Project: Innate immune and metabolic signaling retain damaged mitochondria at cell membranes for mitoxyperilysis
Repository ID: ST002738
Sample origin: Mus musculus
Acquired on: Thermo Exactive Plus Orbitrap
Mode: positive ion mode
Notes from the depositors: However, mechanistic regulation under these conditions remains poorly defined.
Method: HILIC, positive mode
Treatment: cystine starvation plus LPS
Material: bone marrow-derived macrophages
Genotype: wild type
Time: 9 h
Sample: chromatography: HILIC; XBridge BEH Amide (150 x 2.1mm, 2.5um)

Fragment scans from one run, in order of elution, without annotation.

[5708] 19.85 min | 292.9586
(128.9533, 100)

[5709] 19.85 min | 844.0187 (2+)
(104.9922, 50)
(105.9955, 5)
(186.9952, 100)
(187.9985, 23)
(268.9977, 56)
(270.0012, 22)

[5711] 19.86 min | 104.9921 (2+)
(50.0124, 73)
(52.7202, 88)
(56.1530, 74)
(61.0873, 79)
(63.2703, 80)
(71.8240, 86)
(79.8165, 88)
(82.2066, 93)
(90.9121, 83)
(91.5829, 83)
(100.5445, 100)

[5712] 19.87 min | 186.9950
(104.9922, 100)

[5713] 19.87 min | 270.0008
(104.9922, 100)
(105.9955, 49)

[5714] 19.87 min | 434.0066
(104.9922, 100)
(105.9955, 25)
(186.9951, 15)
(187.9985, 10)

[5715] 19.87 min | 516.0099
(104.9922, 100)
(105.9955, 19)
(186.9951, 54)
(187.9985, 26)

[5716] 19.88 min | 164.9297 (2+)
(62.9819, 45)
(164.9299, 100)

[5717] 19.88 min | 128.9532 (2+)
(62.9819, 28)
(84.0806, 1)
(128.9534, 100)

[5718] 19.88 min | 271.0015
(104.9922, 100)
(105.9956, 11)
(106.9964, 47)

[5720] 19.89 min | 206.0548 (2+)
(86.0963, 35)
(146.9816, 100)
(164.9298, 5)
(206.0550, 17)

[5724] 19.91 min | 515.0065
(104.9922, 100)
(186.9951, 67)

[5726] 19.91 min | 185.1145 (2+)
(57.0881, 1)
(65.6455, 1)
(70.9118, 1)
(74.2858, 1)
(75.5864, 1)
(81.2703, 1)
(84.1739, 1)
(85.5602, 1)
(87.0996, 2)
(97.6794, 1)
(105.4639, 1)
(115.4494, 1)
(119.1015, 1)
(124.9998, 1)
(126.0029, 1)
(173.9901, 1)
(185.1146, 100)

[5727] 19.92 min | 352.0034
(104.9922, 100)
(105.9955, 32)
(186.9951, 7)
(187.9985, 7)

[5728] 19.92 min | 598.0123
(104.9921, 100)
(105.9955, 16)
(186.9951, 78)
(187.9984, 30)
(268.9976, 8)
(270.0011, 6)

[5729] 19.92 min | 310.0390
(86.0963, 6)
(104.9922, 48)
(168.9635, 100)
(228.0367, 19)

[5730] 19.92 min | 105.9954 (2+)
(57.1677, 18)
(60.0445, 100)
(62.9147, 20)
(65.1588, 23)
(66.6175, 23)
(71.2888, 22)
(71.7051, 22)
(72.0442, 79)
(81.1216, 20)
(85.7241, 20)
(85.9852, 22)
(89.7921, 21)
(92.2523, 23)
(96.1412, 26)
(98.9281, 23)

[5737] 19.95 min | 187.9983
(104.9922, 100)
(105.9956, 95)

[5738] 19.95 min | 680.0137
(104.9922, 69)
(105.9955, 9)
(186.9952, 100)
(187.9985, 32)
(268.9977, 25)
(270.0012, 14)

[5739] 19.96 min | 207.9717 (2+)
(62.9819, 10)
(104.0082, 4)
(106.0238, 70)
(148.9350, 59)
(164.9299, 36)
(189.9614, 4)
(207.9720, 100)

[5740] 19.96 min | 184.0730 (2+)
(60.0810, 14)
(86.0963, 61)
(124.9997, 42)
(184.0732, 100)

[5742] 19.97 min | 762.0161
(104.9922, 66)
(105.9955, 7)
(186.9952, 100)
(187.9985, 27)
(268.9977, 34)
(270.0012, 16)

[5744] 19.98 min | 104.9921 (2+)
(54.5689, 79)
(57.0543, 73)
(59.1477, 66)
(73.5355, 84)
(74.7608, 86)
(78.8982, 97)
(88.1248, 92)
(88.6522, 99)
(91.2379, 100)
(109.7661, 89)

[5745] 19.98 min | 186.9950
(104.9922, 100)

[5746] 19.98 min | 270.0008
(104.9922, 100)
(105.9956, 48)

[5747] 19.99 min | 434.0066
(104.9922, 100)
(105.9955, 24)
(186.9952, 16)
(187.9985, 10)

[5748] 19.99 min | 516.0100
(104.9922, 100)
(105.9955, 19)
(186.9952, 53)
(187.9985, 26)

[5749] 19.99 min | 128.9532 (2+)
(62.9819, 30)
(128.9534, 100)

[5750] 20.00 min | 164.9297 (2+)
(62.9819, 45)
(164.9299, 100)

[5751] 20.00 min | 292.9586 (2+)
(128.9533, 100)

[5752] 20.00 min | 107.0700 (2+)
(89.0596, 100)
(107.0705, 4)

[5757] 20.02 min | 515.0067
(104.9922, 100)
(186.9953, 68)
(268.9979, 4)

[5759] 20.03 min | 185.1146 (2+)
(51.6895, 1)
(52.5958, 1)
(55.0348, 1)
(61.7398, 1)
(70.5092, 1)
(75.1619, 1)
(78.5596, 1)
(79.2812, 1)
(79.3530, 1)
(86.0569, 1)
(86.9273, 1)
(87.0997, 2)
(94.5647, 1)
(96.0302, 1)
(97.4642, 1)
(134.9271, 1)
(179.6267, 1)
(185.1147, 100)

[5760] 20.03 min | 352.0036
(104.9922, 100)
(105.9956, 33)
(186.9953, 7)
(187.9986, 8)

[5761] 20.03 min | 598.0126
(104.9922, 100)
(105.9956, 16)
(186.9953, 75)
(187.9986, 30)
(268.9979, 7)
(270.0013, 6)

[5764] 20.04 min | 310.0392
(86.0963, 7)
(104.9922, 46)
(168.9636, 100)
(228.0369, 19)

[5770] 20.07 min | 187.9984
(104.9922, 98)
(105.9956, 100)

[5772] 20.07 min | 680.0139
(104.9922, 70)
(105.9955, 9)
(186.9952, 100)
(187.9986, 33)
(268.9978, 26)
(270.0012, 15)

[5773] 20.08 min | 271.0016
(104.9922, 100)
(105.9956, 11)
(106.9964, 48)

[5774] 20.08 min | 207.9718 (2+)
(62.9819, 10)
(104.0082, 4)
(106.0239, 69)
(148.9350, 54)
(164.9299, 34)
(189.9613, 4)
(207.9720, 100)

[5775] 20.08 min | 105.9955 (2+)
(50.1454, 21)
(51.1173, 20)
(53.3750, 22)
(60.0446, 100)
(60.1431, 22)
(61.2605, 19)
(64.9274, 26)
(70.1452, 21)
(72.0444, 55)
(72.3332, 21)
(73.9831, 21)
(79.5715, 27)
(80.4472, 23)
(98.4890, 23)
(111.2624, 23)
(118.9698, 28)

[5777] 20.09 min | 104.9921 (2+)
(53.7654, 84)
(56.0480, 71)
(62.2547, 83)
(63.6727, 73)
(67.4608, 78)
(73.9918, 100)
(75.6713, 83)

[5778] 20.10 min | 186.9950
(104.9922, 100)

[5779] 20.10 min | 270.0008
(104.9923, 100)
(105.9956, 50)

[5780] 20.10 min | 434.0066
(104.9922, 100)
(105.9955, 24)
(186.9952, 15)
(187.9986, 11)

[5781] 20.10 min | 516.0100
(104.9922, 100)
(105.9955, 20)
(186.9952, 54)
(187.9986, 28)

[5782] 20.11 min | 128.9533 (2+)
(62.9819, 29)
(84.0807, 1)
(128.9534, 100)

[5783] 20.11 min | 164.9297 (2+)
(62.9819, 45)
(164.9299, 100)

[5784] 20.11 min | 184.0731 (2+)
(60.0810, 13)
(86.0963, 62)
(124.9997, 42)
(184.0732, 100)

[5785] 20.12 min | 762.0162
(104.9922, 66)
(105.9955, 8)
(186.9952, 100)
(187.9985, 27)
(268.9977, 34)
(270.0012, 15)

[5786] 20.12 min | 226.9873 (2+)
(62.9819, 100)

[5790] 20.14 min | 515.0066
(104.9922, 100)
(186.9952, 67)

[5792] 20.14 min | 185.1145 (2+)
(57.9438, 1)
(58.6398, 1)
(62.9370, 1)
(68.9141, 1)
(87.0997, 3)
(87.3451, 1)
(95.8225, 1)
(116.2650, 1)
(119.9673, 1)
(121.6162, 1)
(152.2146, 1)
(173.1803, 1)
(179.1477, 1)
(185.1147, 100)

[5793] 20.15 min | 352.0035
(104.9922, 100)
(105.9956, 34)
(186.9953, 7)
(187.9985, 7)

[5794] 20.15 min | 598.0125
(104.9922, 100)
(105.9955, 16)
(186.9952, 77)
(187.9985, 30)
(268.9977, 8)
(270.0012, 5)

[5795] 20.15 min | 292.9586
(128.9534, 100)

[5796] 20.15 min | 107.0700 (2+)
(63.0442, 6)
(89.0596, 100)

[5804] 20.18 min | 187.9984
(104.9922, 100)
(105.9956, 94)

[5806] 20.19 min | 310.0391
(86.0963, 6)
(104.9922, 48)
(168.9636, 100)
(228.0368, 18)

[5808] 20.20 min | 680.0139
(104.9922, 71)
(105.9955, 9)
(186.9952, 100)
(187.9985, 34)
(268.9977, 25)
(270.0012, 15)
